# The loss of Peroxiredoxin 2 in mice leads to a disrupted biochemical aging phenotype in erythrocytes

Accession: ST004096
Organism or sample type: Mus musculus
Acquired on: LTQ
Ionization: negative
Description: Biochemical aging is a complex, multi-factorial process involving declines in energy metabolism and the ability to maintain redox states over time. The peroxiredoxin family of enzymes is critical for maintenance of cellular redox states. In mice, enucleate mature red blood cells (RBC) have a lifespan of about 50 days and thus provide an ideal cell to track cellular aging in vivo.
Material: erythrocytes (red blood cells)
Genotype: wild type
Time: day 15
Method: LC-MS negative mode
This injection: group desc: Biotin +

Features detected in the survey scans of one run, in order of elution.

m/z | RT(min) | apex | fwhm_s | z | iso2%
378.5 | 5.29 | 9.7e3 | 3 | - | -
230.0 | 5.29 | 9.7e3 | 3 | - | -
208.9 | 5.29 | 9.1e3 | 4 | - | -
770.9 | 5.29 | 8.1e3 | 4 | - | -
114.2 | 5.29 | 7.6e3 | 3 | - | -
104.2 | 5.29 | 7.3e3 | 4 | - | -
556.9 | 5.29 | 7.0e3 | 3 | - | -
551.2 | 5.29 | 6.5e3 | 4 | - | -
648.8 | 5.29 | 6.4e3 | 4 | - | -
160.1 | 5.29 | 6.1e3 | 4 | - | -
526.4 | 5.29 | 5.9e3 | 6 | - | -
337.3 | 5.29 | 5.8e3 | 5 | - | -
572.7 | 5.29 | 5.8e3 | 3 | - | -
472.5 | 5.29 | 5.8e3 | 6 | - | -
576.1 | 5.29 | 5.4e3 | 3 | - | -
522.4 | 5.29 | 5.1e3 | 2 | - | -
128.2 | 5.29 | 5.1e3 | 3 | - | -
491.2 | 5.29 | 4.6e3 | 3 | - | -
437.4 | 5.29 | 4.2e3 | 5 | - | -
643.5 | 5.29 | 4.1e3 | 3 | - | -
545.2 | 5.29 | 4.0e3 | 2 | - | -
589.4 | 5.29 | 3.7e3 | 3 | - | -
656.4 | 5.29 | 3.4e3 | 7 | - | -
688.4 | 5.29 | 3.0e3 | 3 | - | -
662.2 | 5.29 | 2.7e3 | 4 | - | -
501.2 | 5.30 | 1.2e4 | 2 | - | -
791.6 | 5.30 | 1.1e4 | 1 | - | -
514.7 | 5.30 | 1.1e4 | 3 | - | -
401.2 | 5.30 | 1.0e4 | 4 | - | -
722.4 | 5.30 | 9.5e3 | 2 | - | -
138.2 | 5.30 | 8.9e3 | 6 | - | -
651.4 | 5.30 | 8.2e3 | 2 | - | -
392.5 | 5.30 | 8.0e3 | 9 | - | -
349.2 | 5.30 | 7.6e3 | 4 | - | -
370.6 | 5.30 | 6.6e3 | 6 | - | -
826.6 | 5.30 | 5.6e3 | 3 | - | -
847.3 | 5.30 | 5.3e3 | 5 | - | -
488.0 | 5.30 | 5.2e3 | 5 | - | -
192.2 | 5.30 | 4.8e3 | 5 | - | -
584.8 | 5.30 | 4.4e3 | 4 | - | -
683.5 | 5.30 | 4.3e3 | 3 | - | -
232.2 | 5.30 | 3.8e3 | 9 | - | -
377.3 | 5.30 | 3.4e3 | 3 | - | -
774.4 | 5.30 | 2.4e3 | 5 | - | -
342.4 | 5.31 | 8.4e3 | 6 | - | -
548.2 | 5.31 | 7.5e3 | 3 | - | -
141.1 | 5.31 | 6.5e3 | 8 | - | -
350.3 | 5.31 | 6.1e3 | 2 | - | -
640.4 | 5.31 | 5.4e3 | 3 | - | -
466.3 | 5.31 | 4.5e3 | 2 | - | -
820.0 | 5.32 | 6.5e3 | 4 | - | -
375.2 | 5.32 | 1.3e4 | 4 | - | -
413.2 | 5.32 | 1.2e4 | 4 | - | -
388.4 | 5.32 | 1.1e4 | 5 | - | -
846.2 | 5.32 | 8.0e3 | 6 | - | -
560.5 | 5.32 | 4.6e3 | 2 | - | -
406.6 | 5.33 | 1.1e4 | 2 | - | -
324.3 | 5.33 | 1.1e4 | 1 | - | -
395.1 | 5.33 | 1.0e4 | 3 | - | -
489.3 | 5.33 | 9.9e3 | 2 | - | -
863.5 | 5.33 | 3.0e3 | 4 | - | -
658.6 | 5.33 | 2.5e3 | 4 | - | -
482.5 | 5.33 | 6.5e3 | 1 | - | -
176.2 | 5.33 | 4.2e3 | 9 | - | -
649.5 | 5.33 | 3.8e3 | 3 | - | -
457.7 | 5.34 | 1.2e4 | 3 | - | -
414.4 | 5.34 | 8.4e3 | 9 | - | -
616.1 | 5.34 | 8.4e3 | 3 | - | -
766.4 | 5.34 | 7.8e3 | 3 | - | -
322.5 | 5.34 | 6.7e3 | 4 | - | -
367.3 | 5.34 | 6.6e3 | 5 | - | -
435.5 | 5.34 | 6.5e3 | 3 | - | -
514.3 | 5.34 | 6.5e3 | 2 | - | -
792.4 | 5.34 | 5.7e3 | 2 | - | -
685.6 | 5.34 | 5.7e3 | 2 | - | -
758.5 | 5.34 | 5.5e3 | 4 | - | -
464.9 | 5.34 | 5.3e3 | 4 | - | -
704.3 | 5.34 | 5.0e3 | 3 | - | -
533.6 | 5.34 | 4.2e3 | 4 | - | -
535.1 | 5.34 | 3.7e3 | 4 | - | -
959.6 | 5.34 | 1.7e3 | 3 | - | -
134.3 | 5.35 | 1.3e4 | 3 | - | -
321.4 | 5.35 | 1.2e4 | 4 | - | -
531.7 | 5.35 | 1.2e4 | 1 | - | -
451.2 | 5.35 | 1.1e4 | 3 | - | -
286.4 | 5.35 | 1.0e4 | 1 | - | -
892.9 | 5.35 | 9.6e3 | 2 | - | -
487.3 | 5.35 | 8.9e3 | 3 | - | -
220.3 | 5.35 | 8.2e3 | 2 | - | -
700.3 | 5.35 | 8.0e3 | 2 | - | -
840.1 | 5.35 | 7.9e3 | 3 | - | -
654.4 | 5.35 | 7.0e3 | 2 | - | -
491.4 | 5.35 | 6.1e3 | 3 | - | -
586.6 | 5.35 | 6.1e3 | 2 | - | -
178.3 | 5.35 | 6.1e3 | 4 | - | -
210.2 | 5.35 | 6.0e3 | 5 | - | -
605.5 | 5.35 | 6.0e3 | 5 | - | -
116.2 | 5.35 | 5.6e3 | 6 | - | -
493.8 | 5.35 | 4.4e3 | 3 | - | -
377.6 | 5.35 | 4.1e3 | 3 | - | -
204.3 | 5.35 | 2.8e3 | 2 | - | -
334.4 | 5.35 | 1.3e4 | 3 | - | -
479.5 | 5.35 | 1.2e4 | 3 | - | -
153.2 | 5.35 | 1.2e4 | 3 | - | -
453.2 | 5.35 | 1.1e4 | 2 | - | -
496.4 | 5.35 | 1.1e4 | 3 | - | -
188.3 | 5.35 | 9.4e3 | 2 | - | -
448.5 | 5.35 | 9.1e3 | 3 | - | -
588.6 | 5.35 | 8.2e3 | 6 | - | -
495.5 | 5.35 | 8.1e3 | 3 | - | -
557.4 | 5.35 | 7.5e3 | 2 | - | -
886.2 | 5.35 | 7.2e3 | 2 | - | -
247.4 | 5.35 | 7.1e3 | 3 | - | -
598.4 | 5.35 | 6.7e3 | 4 | - | -
883.0 | 5.35 | 6.6e3 | 3 | - | -
547.3 | 5.35 | 6.0e3 | 4 | - | -
363.3 | 5.35 | 6.0e3 | 10 | - | -
632.7 | 5.35 | 5.9e3 | 2 | - | -
689.5 | 5.35 | 5.8e3 | 3 | - | -
752.5 | 5.35 | 5.8e3 | 3 | - | -
593.9 | 5.35 | 4.3e3 | 2 | - | -
538.4 | 5.35 | 3.7e3 | 4 | - | -
118.1 | 5.35 | 2.3e3 | 7 | - | -
614.4 | 5.35 | 2.1e3 | 6 | - | -
953.6 | 5.35 | 1.7e3 | 3 | - | -
272.7 | 5.36 | 1.2e4 | 2 | - | -
155.2 | 5.36 | 9.9e3 | 4 | - | -
498.3 | 5.36 | 9.6e3 | 2 | - | -
180.3 | 5.36 | 9.6e3 | 2 | - | -
361.3 | 5.36 | 8.8e3 | 3 | - | -
875.4 | 5.36 | 8.2e3 | 3 | - | -
417.2 | 5.36 | 7.0e3 | 4 | - | -
555.6 | 5.36 | 6.8e3 | 3 | - | -
268.3 | 5.36 | 6.4e3 | 2 | - | -
218.2 | 5.36 | 5.1e3 | 4 | - | -
126.0 | 5.36 | 4.6e3 | 3 | - | -
540.3 | 5.36 | 4.5e3 | 5 | - | -
678.4 | 5.36 | 4.2e3 | 4 | - | -
861.4 | 5.36 | 4.2e3 | 2 | - | -
590.6 | 5.36 | 3.6e3 | 2 | - | -
419.4 | 5.36 | 8.2e3 | 10 | - | -
659.6 | 5.36 | 8.1e3 | 3 | - | -
439.0 | 5.36 | 7.2e3 | 3 | - | -
191.4 | 5.36 | 6.4e3 | 11 | - | -
428.2 | 5.36 | 6.1e3 | 3 | - | -
879.2 | 5.36 | 4.3e3 | 4 | - | -
578.5 | 5.36 | 3.4e3 | 3 | - | -
688.2 | 5.36 | 3.3e3 | 3 | - | -
473.1 | 5.37 | 9.0e3 | 3 | - | -
664.5 | 5.37 | 4.4e3 | 3 | - | -
369.3 | 5.37 | 3.4e3 | 2 | - | -
426.4 | 5.38 | 1.2e4 | 3 | - | -
265.3 | 5.38 | 1.2e4 | 4 | - | -
437.3 | 5.38 | 1.1e4 | 3 | - | -
360.4 | 5.38 | 7.3e3 | 3 | - | -
656.4 | 5.38 | 5.6e3 | 3 | - | -
515.5 | 5.38 | 4.7e3 | 3 | - | -
471.1 | 5.38 | 4.4e3 | 2 | - | -
570.1 | 5.38 | 3.4e3 | 2 | - | -
462.5 | 5.38 | 3.2e3 | 3 | - | -
775.0 | 5.38 | 2.6e3 | 2 | - | -
156.1 | 5.38 | 1.8e3 | 4 | - | -
323.4 | 5.38 | 1.3e4 | 4 | - | -
362.4 | 5.38 | 6.2e3 | 4 | - | -
458.3 | 5.38 | 6.1e3 | 5 | - | -
365.4 | 5.38 | 5.6e3 | 3 | - | -
463.4 | 5.38 | 5.6e3 | 6 | - | -
376.2 | 5.38 | 5.2e3 | 6 | - | -
466.5 | 5.38 | 5.0e3 | 5 | - | -
634.8 | 5.38 | 4.7e3 | 5 | - | -
673.2 | 5.38 | 4.3e3 | 4 | - | -
669.1 | 5.38 | 3.5e3 | 3 | - | -
457.3 | 5.39 | 1.2e4 | 2 | - | -
103.2 | 5.39 | 1.1e4 | 9 | - | -
619.6 | 5.39 | 1.0e4 | 3 | - | -
407.2 | 5.39 | 9.0e3 | 8 | - | -
174.3 | 5.39 | 7.2e3 | 7 | - | -
335.3 | 5.39 | 6.8e3 | 5 | - | -
528.3 | 5.39 | 6.3e3 | 5 | - | -
396.7 | 5.39 | 5.9e3 | 2 | - | -
676.6 | 5.39 | 5.2e3 | 5 | - | -
595.7 | 5.39 | 4.6e3 | 4 | - | -
737.6 | 5.39 | 2.3e3 | 3 | - | -
520.3 | 5.40 | 1.1e4 | 2 | 1 | -
619.3 | 5.40 | 1.0e4 | 3 | - | -
527.4 | 5.40 | 8.3e3 | 2 | - | -
763.6 | 5.40 | 5.0e3 | 6 | - | -
209.2 | 5.40 | 5.0e3 | 6 | - | -
567.5 | 5.40 | 4.2e3 | 3 | - | -
174.1 | 5.40 | 3.9e3 | 3 | - | -
601.1 | 5.40 | 3.9e3 | 2 | - | -
636.6 | 5.40 | 8.0e3 | 3 | - | -
861.0 | 5.40 | 6.6e3 | 2 | - | -
434.4 | 5.40 | 6.5e3 | 3 | - | -
637.8 | 5.40 | 6.4e3 | 3 | - | -
310.5 | 5.40 | 6.3e3 | 3 | - | -
490.4 | 5.40 | 6.0e3 | 3 | - | -
360.8 | 5.40 | 5.4e3 | 3 | - | -
207.2 | 5.40 | 4.6e3 | 6 | - | -
644.9 | 5.40 | 3.9e3 | 2 | - | -
